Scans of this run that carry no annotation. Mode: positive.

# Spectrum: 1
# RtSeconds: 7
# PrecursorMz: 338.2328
ProductMz	Intensity
59.062	999
60.082	237
60.065	178
149.021	69
279.153	63
280.089	51
255.139	49
256.962	48
279.090	42
84.080	31
321.263	30
321.186	28
205.080	26
296.191	22
158.991	21
88.111	20
$$$$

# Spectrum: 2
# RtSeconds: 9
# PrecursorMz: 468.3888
ProductMz	Intensity
468.383	999
283.171	500
451.357	159
133.083	81
177.109	55
89.059	51
239.144	19
415.314	13
$$$$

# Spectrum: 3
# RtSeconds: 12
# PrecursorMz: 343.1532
ProductMz	Intensity
302.140	999
163.073	324
301.138	163
327.073	118
105.032	61
327.003	57
282.971	57
256.163	49
59.062	44
88.111	39
240.227	32
280.923	26
284.158	22
98.983	20
$$$$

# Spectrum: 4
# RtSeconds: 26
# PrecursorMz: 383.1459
ProductMz	Intensity
301.142	999
383.150	418
365.210	69
300.944	36
218.943	29
136.941	24
284.970	20
$$$$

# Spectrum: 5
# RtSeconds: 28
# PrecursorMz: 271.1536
ProductMz	Intensity
271.152	999
253.175	147
59.064	131
254.181	124
109.098	113
207.137	112
137.096	110
254.140	106
221.148	99
211.128	97
193.117	92
210.988	86
179.106	84
253.154	83
151.078	82
171.093	78
253.213	77
183.121	75
$$$$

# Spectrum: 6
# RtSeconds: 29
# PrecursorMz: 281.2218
ProductMz	Intensity
281.221	999
151.028	798
150.025	762
149.023	486
208.130	224
207.091	181
123.118	107
206.086	70
264.202	53
205.085	45
263.165	36
81.070	35
122.031	34
84.084	30
127.086	29
263.189	27
221.110	26
198.091	26
$$$$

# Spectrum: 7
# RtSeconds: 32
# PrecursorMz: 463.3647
ProductMz	Intensity
463.362	999
88.113	592
376.259	115
$$$$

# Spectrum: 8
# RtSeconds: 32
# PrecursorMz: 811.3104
ProductMz	Intensity
425.135	999
435.316	158
811.306	148
436.320	117
434.313	59
$$$$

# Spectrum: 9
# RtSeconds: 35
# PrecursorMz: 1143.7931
ProductMz	Intensity
393.286	999
768.537	809
376.259	567
751.512	336
1143.788	292
769.539	21
$$$$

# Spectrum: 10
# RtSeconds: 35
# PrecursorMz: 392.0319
ProductMz	Intensity
376.262	999
375.255	790
149.024	584
375.232	328
150.029	259
357.211	233
293.193	195
308.202	183
167.035	147
271.932	144
343.253	123
311.210	117
374.235	110
360.231	108
199.139	107
121.100	73
339.276	70
332.229	69
$$$$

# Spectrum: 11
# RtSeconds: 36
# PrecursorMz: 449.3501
ProductMz	Intensity
449.349	999
74.099	123
376.260	118
$$$$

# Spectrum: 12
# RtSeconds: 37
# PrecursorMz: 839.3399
ProductMz	Intensity
464.368	999
463.365	831
453.168	206
425.137	65
839.340	55
88.115	24
$$$$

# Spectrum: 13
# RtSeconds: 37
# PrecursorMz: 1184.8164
ProductMz	Intensity
434.313	999
809.565	457
1184.807	326
$$$$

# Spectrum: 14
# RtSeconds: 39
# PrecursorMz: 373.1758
ProductMz	Intensity
373.178	999
59.063	959
271.940	45
237.160	36
164.071	29
338.241	28
356.255	28
306.207	27
356.114	26
337.271	20
355.246	19
$$$$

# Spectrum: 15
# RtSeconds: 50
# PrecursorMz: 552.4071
ProductMz	Intensity
552.410	999
274.271	322
283.172	147
230.246	139
239.148	98
363.290	81
327.200	71
135.115	64
476.237	53
195.128	53
195.117	47
517.342	43
279.152	38
177.113	33
494.245	30
490.224	30
266.177	30
89.057	28
$$$$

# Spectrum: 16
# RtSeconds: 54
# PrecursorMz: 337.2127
ProductMz	Intensity
337.216	999
59.063	816
279.091	36
216.948	23
320.238	18
319.273	17
$$$$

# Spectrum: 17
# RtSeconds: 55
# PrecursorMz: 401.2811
ProductMz	Intensity
59.063	999
401.283	479
88.112	85
296.959	33
89.115	29
341.096	28
$$$$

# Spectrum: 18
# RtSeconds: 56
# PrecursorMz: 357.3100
ProductMz	Intensity
59.063	999
357.310	915
256.961	194
316.195	164
339.231	138
341.099	128
340.352	117
339.289	106
210.125	67
341.076	64
339.262	64
316.175	61
133.100	60
88.112	54
340.219	53
123.042	51
98.975	46
251.130	36
$$$$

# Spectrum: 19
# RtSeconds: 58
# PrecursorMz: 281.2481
ProductMz	Intensity
151.028	999
150.027	734
149.024	550
281.249	253
207.091	226
206.092	77
121.028	51
122.030	46
123.032	41
245.230	27
158.994	27
263.237	26
205.091	26
121.103	25
97.100	24
57.070	24
161.000	21
161.133	21
$$$$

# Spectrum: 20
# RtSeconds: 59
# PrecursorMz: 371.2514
ProductMz	Intensity
59.063	999
371.255	753
268.263	465
353.235	73
275.278	62
353.264	50
353.295	25
242.253	22
129.054	21
$$$$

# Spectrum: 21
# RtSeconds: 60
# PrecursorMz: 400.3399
ProductMz	Intensity
88.112	999
400.340	222
382.336	52
383.278	42
212.234	40
230.245	32
365.304	32
239.132	30
364.325	29
333.248	29
300.162	27
382.294	23
299.159	23
364.287	21
$$$$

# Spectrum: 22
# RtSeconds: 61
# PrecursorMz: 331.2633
ProductMz	Intensity
314.145	999
149.022	716
331.262	590
91.055	534
150.026	529
92.058	280
206.088	257
205.085	166
240.074	47
313.253	42
313.142	31
314.242	24
183.117	23
131.086	20
239.069	20
$$$$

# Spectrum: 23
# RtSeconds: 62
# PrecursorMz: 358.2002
ProductMz	Intensity
341.091	999
358.204	788
256.965	393
313.142	206
309.206	137
341.267	134
309.239	130
341.230	89
281.210	88
253.140	73
91.053	71
149.024	70
175.149	65
88.114	62
300.286	59
59.065	57
205.087	57
297.991	55
$$$$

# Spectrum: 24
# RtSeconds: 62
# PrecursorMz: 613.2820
ProductMz	Intensity
335.125	999
613.281	133
301.140	124
274.278	33
$$$$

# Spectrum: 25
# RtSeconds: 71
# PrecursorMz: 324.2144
ProductMz	Intensity
324.217	999
149.023	350
279.158	338
205.085	131
223.108	55
307.227	45
289.165	41
282.181	40
307.256	38
289.213	32
307.175	27
279.093	25
306.217	16
181.057	15
306.247	15
241.144	14
201.045	11
139.014	11
$$$$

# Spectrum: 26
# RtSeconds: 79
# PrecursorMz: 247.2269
ProductMz	Intensity
230.159	999
188.093	452
130.063	375
95.083	241
201.172	233
57.074	187
186.990	113
145.960	99
59.064	95
89.057	78
89.065	78
$$$$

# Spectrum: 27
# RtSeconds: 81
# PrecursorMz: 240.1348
ProductMz	Intensity
240.135	999
127.085	554
180.977	235
85.040	192
184.105	174
199.000	166
98.977	151
199.028	121
198.098	113
158.013	94
198.126	75
195.108	75
223.162	64
139.127	63
149.023	52
139.084	51
222.200	48
96.994	42
$$$$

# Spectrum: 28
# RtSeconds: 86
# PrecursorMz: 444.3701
ProductMz	Intensity
444.368	999
256.261	149
215.125	85
426.302	48
347.317	35
317.230	30
409.335	26
427.373	24
316.231	24
377.266	17
427.335	16
377.309	16
206.114	16
151.095	15
274.276	13
147.114	12
427.295	11
188.100	11
$$$$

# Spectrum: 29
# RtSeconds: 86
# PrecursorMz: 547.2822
ProductMz	Intensity
547.281	999
530.383	945
184.073	422
59.062	144
404.230	116
185.075	95
403.237	85
292.232	75
291.229	68
248.211	64
529.336	63
133.086	60
486.337	48
383.150	45
166.096	44
89.060	43
336.261	36
512.359	35
$$$$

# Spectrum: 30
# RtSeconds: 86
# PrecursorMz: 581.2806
ProductMz	Intensity
581.286	999
302.141	252
303.152	251
301.138	233
501.372	208
572.407	44
563.389	44
523.358	43
59.063	42
347.280	35
184.074	34
302.177	32
496.341	31
461.160	30
149.020	23
184.066	19
59.068	14
400.329	9
$$$$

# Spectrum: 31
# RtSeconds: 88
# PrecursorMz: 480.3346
ProductMz	Intensity
480.339	999
411.288	276
463.204	194
301.216	59
446.329	59
345.128	57
445.294	41
445.346	39
463.320	33
104.106	33
429.291	31
227.043	25
285.222	24
439.310	24
419.251	23
247.150	23
157.093	23
393.264	22
$$$$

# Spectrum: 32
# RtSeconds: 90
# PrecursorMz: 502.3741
ProductMz	Intensity
502.367	999
485.346	374
443.275	128
359.206	95
291.232	49
133.086	27
247.208	25
361.272	22
165.091	20
121.062	17
313.270	17
209.115	15
177.111	14
89.061	14
315.177	12
104.107	11
399.248	10
500.771	9
$$$$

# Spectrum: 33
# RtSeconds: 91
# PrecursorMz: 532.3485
ProductMz	Intensity
435.363	999
452.398	900
391.279	274
88.112	158
497.350	127
239.155	51
177.120	49
59.065	46
518.311	45
133.088	45
239.140	44
499.320	38
254.149	36
417.263	35
89.062	32
301.140	30
71.086	26
133.082	26
$$$$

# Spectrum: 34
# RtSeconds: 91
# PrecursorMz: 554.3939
ProductMz	Intensity
496.339	999
554.393	155
184.072	126
478.328	83
104.108	24
$$$$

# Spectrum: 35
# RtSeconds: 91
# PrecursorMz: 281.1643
ProductMz	Intensity
151.028	999
150.026	869
149.022	592
281.164	276
207.090	188
206.090	101
123.034	58
121.028	51
122.032	48
205.088	44
263.192	26
264.195	21
93.034	21
$$$$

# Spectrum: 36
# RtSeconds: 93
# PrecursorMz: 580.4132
ProductMz	Intensity
522.356	999
184.073	409
301.140	120
302.146	117
504.340	43
$$$$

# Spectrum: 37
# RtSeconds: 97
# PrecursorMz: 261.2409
ProductMz	Intensity
98.976	999
261.243	391
99.978	221
140.000	195
158.994	194
160.036	178
159.031	168
141.004	158
160.000	144
201.064	111
107.072	108
226.183	94
177.068	94
201.021	70
244.131	65
89.058	59
244.120	57
200.059	52
$$$$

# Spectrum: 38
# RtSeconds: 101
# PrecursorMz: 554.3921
ProductMz	Intensity
496.337	999
554.387	177
413.306	172
184.073	102
478.332	59
492.231	24
104.108	20
$$$$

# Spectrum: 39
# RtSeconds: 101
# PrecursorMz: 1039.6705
ProductMz	Intensity
1039.669	999
544.328	65
485.266	52
518.312	46
518.333	43
544.355	38
459.241	15
1009.520	15
979.450	14
485.242	13
711.335	12
978.388	10
977.589	10
519.310	7
$$$$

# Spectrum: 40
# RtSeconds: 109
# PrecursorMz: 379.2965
ProductMz	Intensity
361.288	999
319.193	322
250.083	173
232.075	148
157.100	97
209.129	86
223.146	82
319.228	70
101.109	69
301.217	67
100.111	62
237.158	58
221.131	54
279.211	53
197.126	50
362.208	49
195.121	48
295.205	46
$$$$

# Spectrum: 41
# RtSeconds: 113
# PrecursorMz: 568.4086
ProductMz	Intensity
510.355	999
568.409	144
184.072	104
492.345	60
104.107	21
$$$$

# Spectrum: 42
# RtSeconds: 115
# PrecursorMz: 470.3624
ProductMz	Intensity
470.365	999
410.305	579
392.298	133
453.232	48
113.059	48
438.310	33
247.133	29
329.291	29
438.286	22
344.231	21
452.327	20
88.113	19
435.341	18
410.258	16
421.341	14
403.319	13
59.064	13
$$$$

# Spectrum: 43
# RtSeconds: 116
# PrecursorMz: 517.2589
ProductMz	Intensity
517.255	999
458.294	813
119.084	238
457.308	158
476.262	152
259.166	112
59.063	89
415.190	87
482.390	76
413.264	71
133.061	60
499.346	58
499.374	58
415.216	53
149.015	42
482.362	38
458.263	37
377.822	34
$$$$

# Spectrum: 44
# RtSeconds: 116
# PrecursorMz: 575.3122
ProductMz	Intensity
575.313	999
280.164	352
279.159	342
149.022	227
205.088	134
297.240	118
150.025	79
59.062	72
206.094	67
297.186	36
206.080	31
184.081	27
558.276	22
523.906	21
515.165	21
185.079	19
335.124	17
296.199	16
$$$$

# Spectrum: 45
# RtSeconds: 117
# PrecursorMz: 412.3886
ProductMz	Intensity
412.394	999
59.064	320
395.291	274
394.288	249
349.317	145
395.104	132
394.325	132
353.192	115
394.315	110
394.342	110
188.109	91
395.391	88
371.223	86
354.203	84
353.168	83
88.110	83
269.139	82
143.089	80
$$$$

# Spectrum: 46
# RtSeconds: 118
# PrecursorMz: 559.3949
ProductMz	Intensity
559.400	999
418.307	468
59.063	93
498.187	82
412.316	42
499.222	39
417.309	36
499.272	33
418.352	30
411.315	30
510.364	26
291.164	22
335.196	21
498.218	20
497.199	13
161.129	11
$$$$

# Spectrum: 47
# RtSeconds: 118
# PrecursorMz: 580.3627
ProductMz	Intensity
580.359	999
184.073	167
302.144	164
301.141	164
439.342	67
522.360	40
313.278	29
521.311	26
562.355	14
421.334	14
520.315	12
537.262	11
395.403	11
439.305	10
563.378	9
521.330	8
302.299	7
476.237	6
$$$$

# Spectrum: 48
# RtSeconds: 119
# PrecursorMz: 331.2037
ProductMz	Intensity
314.151	999
150.026	647
149.022	531
91.056	480
331.203	338
206.088	332
92.059	220
314.286	152
240.078	140
98.983	123
205.082	117
316.179	109
252.993	105
149.134	64
313.280	61
133.101	56
296.233	48
88.115	46
$$$$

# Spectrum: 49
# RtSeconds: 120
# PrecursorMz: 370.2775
ProductMz	Intensity
370.278	999
335.292	221
353.308	176
266.288	47
329.237	40
352.319	38
324.290	36
307.242	35
219.178	33
329.254	33
317.224	31
95.087	28
227.131	25
353.253	24
147.115	23
88.111	22
353.229	19
59.064	18
$$$$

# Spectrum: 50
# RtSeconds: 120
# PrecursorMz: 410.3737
ProductMz	Intensity
410.372	999
369.208	491
59.062	162
132.138	136
393.344	132
375.293	53
393.230	48
280.161	41
269.143	40
375.260	35
369.242	35
408.671	25
393.185	24
336.259	22
97.066	18
88.114	17
196.127	17
149.022	15
$$$$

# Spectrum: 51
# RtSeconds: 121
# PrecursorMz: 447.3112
ProductMz	Intensity
303.231	999
447.316	513
321.241	145
412.299	52
207.212	36
257.223	35
275.227	33
95.085	30
191.107	25
151.147	20
$$$$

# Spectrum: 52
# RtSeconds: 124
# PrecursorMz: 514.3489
ProductMz	Intensity
514.352	999
453.298	399
471.310	202
229.048	58
247.131	37
496.331	36
113.059	33
455.310	33
454.311	29
454.293	22
497.385	19
291.156	19
193.024	16
454.192	15
155.015	15
479.395	11
247.058	11
479.315	10
$$$$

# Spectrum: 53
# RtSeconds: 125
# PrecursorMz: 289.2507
ProductMz	Intensity
191.179	999
289.253	508
271.245	91
135.115	86
121.102	85
109.100	49
272.229	46
271.198	46
254.219	45
163.061	36
107.086	36
95.087	36
226.181	34
149.131	30
81.072	29
229.196	26
55.059	24
272.123	23
$$$$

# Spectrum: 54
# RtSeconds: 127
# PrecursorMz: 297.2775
ProductMz	Intensity
149.023	999
150.026	975
280.162	303
206.089	211
297.280	118
205.086	99
121.028	42
255.130	39
122.030	37
$$$$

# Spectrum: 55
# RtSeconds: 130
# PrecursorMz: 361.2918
ProductMz	Intensity
361.288	999
301.209	538
301.137	139
164.077	60
163.073	48
269.300	46
287.249	35
240.981	33
295.194	30
302.149	26
209.129	20
279.215	19
157.103	15
326.279	15
344.153	15
221.142	14
256.261	14
105.035	12
$$$$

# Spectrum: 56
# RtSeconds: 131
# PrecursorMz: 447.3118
ProductMz	Intensity
303.232	999
447.317	705
430.300	473
321.240	311
406.312	186
412.293	127
285.220	101
412.308	81
430.332	79
394.324	65
131.083	60
374.297	59
257.222	54
95.086	50
387.257	50
374.320	49
161.096	48
207.203	44
$$$$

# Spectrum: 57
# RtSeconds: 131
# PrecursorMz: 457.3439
ProductMz	Intensity
296.197	999
295.194	469
356.222	195
337.221	89
59.062	81
397.289	78
356.249	72
355.217	56
397.260	54
397.313	34
397.229	27
440.272	27
$$$$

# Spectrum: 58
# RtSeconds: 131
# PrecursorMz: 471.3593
ProductMz	Intensity
471.357	999
310.169	270
59.062	212
351.198	75
411.256	47
345.227	40
428.286	35
343.222	33
453.196	23
393.278	22
410.275	22
411.214	20
411.292	20
113.058	19
345.243	18
454.353	18
114.066	16
413.256	16
$$$$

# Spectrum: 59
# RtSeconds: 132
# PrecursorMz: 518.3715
ProductMz	Intensity
381.299	999
159.064	533
441.322	431
459.280	256
483.358	173
501.338	111
265.247	104
459.246	88
460.248	70
227.126	65
460.222	63
483.402	54
459.202	52
501.371	43
327.285	39
313.274	39
436.299	31
458.328	29
$$$$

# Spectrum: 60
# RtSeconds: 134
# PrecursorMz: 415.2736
ProductMz	Intensity
295.195	999
355.214	253
397.311	75
379.300	28
$$$$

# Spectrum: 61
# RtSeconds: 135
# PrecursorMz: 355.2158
ProductMz	Intensity
295.195	999
355.218	116
$$$$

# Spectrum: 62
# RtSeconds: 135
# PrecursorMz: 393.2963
ProductMz	Intensity
393.294	999
376.261	424
311.177	105
352.199	36
310.169	30
333.228	20
149.024	19
292.205	18
335.129	18
302.186	16
375.328	14
150.025	14
275.178	12
293.184	10
59.063	9
$$$$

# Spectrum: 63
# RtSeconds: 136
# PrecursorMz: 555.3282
ProductMz	Intensity
497.280	999
555.328	627
495.326	80
441.213	80
498.310	35
59.064	27
497.358	23
299.186	21
477.137	20
$$$$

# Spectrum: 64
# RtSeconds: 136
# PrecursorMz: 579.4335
ProductMz	Intensity
301.141	999
579.432	782
301.212	486
301.292	32
365.271	25
301.078	23
438.326	21
300.286	21
$$$$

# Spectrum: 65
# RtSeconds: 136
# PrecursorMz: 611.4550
ProductMz	Intensity
551.435	999
295.195	979
611.451	155
524.370	70
355.217	40
593.366	27
594.404	22
426.337	22
551.274	21
$$$$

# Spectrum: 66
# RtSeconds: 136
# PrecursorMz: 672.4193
ProductMz	Intensity
672.416	999
552.435	489
613.349	163
295.197	145
296.195	121
489.358	113
612.473	108
551.439	74
655.495	46
381.320	37
655.517	30
355.227	19
177.115	17
356.222	16
612.263	16
184.076	16
611.479	15
399.322	14
$$$$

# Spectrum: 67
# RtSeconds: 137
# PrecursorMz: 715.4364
ProductMz	Intensity
655.419	999
715.446	731
301.212	421
595.406	119
459.201	100
437.298	75
635.414	64
300.292	55
532.368	52
656.391	52
459.224	49
600.496	40
301.281	37
698.315	27
697.431	27
656.269	26
611.407	25
551.430	24
$$$$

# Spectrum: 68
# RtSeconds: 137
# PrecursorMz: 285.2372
ProductMz	Intensity
285.237	999
155.034	172
142.085	107
229.103	61
267.272	48
253.217	47
211.093	43
69.073	40
268.197	36
268.235	36
173.044	29
147.115	27
137.130	26
71.090	25
267.176	24
243.171	23
229.093	22
184.095	20
$$$$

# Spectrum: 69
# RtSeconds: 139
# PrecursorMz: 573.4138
ProductMz	Intensity
573.414	999
453.186	279
426.316	42
513.148	38
317.189	37
295.157	27
426.337	26
368.315	24
59.060	21
425.341	19
514.275	19
513.235	19
217.061	15
538.383	14
279.154	14
299.162	11
295.186	11
513.197	9
$$$$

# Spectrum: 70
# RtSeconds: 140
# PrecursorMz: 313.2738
ProductMz	Intensity
149.023	999
91.055	898
205.086	290
295.196	135
295.258	38
59.063	32
239.061	25
281.252	21
65.041	21
$$$$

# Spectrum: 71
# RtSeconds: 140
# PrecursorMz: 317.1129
ProductMz	Intensity
317.115	999
256.965	347
300.261	135
300.169	94
250.223	92
268.243	51
300.276	40
299.203	40
257.254	37
232.201	36
59.067	27
257.264	25
282.276	20
136.929	18
57.071	18
128.074	18
258.244	12
$$$$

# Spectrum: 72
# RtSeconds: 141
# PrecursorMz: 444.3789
ProductMz	Intensity
444.376	999
59.062	207
427.367	144
185.118	118
315.248	104
427.319	87
391.312	46
409.346	43
297.245	40
409.320	38
409.377	38
403.226	38
427.398	37
88.113	35
325.220	34
391.356	28
213.183	27
349.305	26
$$$$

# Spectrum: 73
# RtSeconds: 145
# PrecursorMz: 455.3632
ProductMz	Intensity
455.364	999
59.063	425
438.354	106
423.299	104
437.297	79
414.264	77
295.188	76
397.302	63
437.348	53
395.250	50
354.215	48
420.363	39
414.247	39
414.293	39
402.352	38
395.296	38
379.298	37
420.214	26
$$$$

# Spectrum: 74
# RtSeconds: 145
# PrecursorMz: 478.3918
ProductMz	Intensity
437.301	999
88.112	306
443.276	258
418.274	167
461.280	72
425.336	61
418.174	61
306.315	59
355.077	56
337.280	55
309.236	52
460.297	48
437.344	47
420.302	46
420.389	46
419.287	46
418.194	46
461.226	32
$$$$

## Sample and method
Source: Mus musculus
Sample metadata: method: QTOF positive mode; material: macrophages; treatment: BSA (control); genotype: wild type
Study: Metabolomics Workbench ST000684 - GNPS - Effect of fatty acids on macrophage (wild type versus knockout) lipid levels
MassIVE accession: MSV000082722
